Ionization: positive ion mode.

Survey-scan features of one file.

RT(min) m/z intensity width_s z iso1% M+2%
6.35 522.589 1.3e4 2 - - -
6.35 598.277 1.1e4 4 1 18 -
6.35 788.983 7.1e3 3 2 99 -
6.35 365.199 4.5e3 2 - - -
6.35 326.112 3.8e3 6 - - -
6.35 278.170 3.8e3 4 - - -
6.36 301.634 1.6e4 3 2 41 -
6.36 602.273 7.9e3 3 - - -
6.36 559.383 7.6e3 4 - - -
6.36 281.666 4.3e3 2 - - -
6.36 299.168 3.7e3 5 - - -
6.36 520.834 3.6e3 2 - - -
6.36 779.486 3.4e3 2 - - -
6.36 504.345 3.3e3 4 - - -
6.36 318.617 8.1e3 3 - - -
6.36 521.790 7.6e3 3 - - -
6.36 318.118 7.4e3 4 - - -
6.36 272.666 6.1e3 4 2 44 -
6.36 306.129 5.7e3 9 2 30 -
6.36 665.259 4.7e3 3 - - -
6.36 424.343 4.7e3 3 - - -
6.37 471.331 2.4e4 4 - - -
6.37 603.298 1.6e4 3 1 22 9
6.37 555.293 9.0e3 5 1 20 -
6.37 595.275 7.3e3 3 - - -
6.37 586.304 6.2e3 3 1 26 -
6.37 435.307 5.8e3 4 2 44 -
6.37 618.245 4.4e3 3 - - -
6.37 553.315 4.4e3 3 - - -
6.37 664.244 3.9e3 4 - - -
6.37 255.144 3.8e3 4 - - -
6.37 619.265 3.8e3 3 - - -
6.37 399.249 1.5e4 3 - - -
6.37 611.252 6.6e3 4 - - -
6.37 488.583 3.7e3 2 - - -
6.38 427.306 3.3e4 4 - - -
6.38 400.809 2.7e4 2 - - -
6.38 332.331 2.1e4 3 1 21 -
6.38 337.273 1.5e4 4 1 22 -
6.38 271.154 9.0e3 2 1 22 -
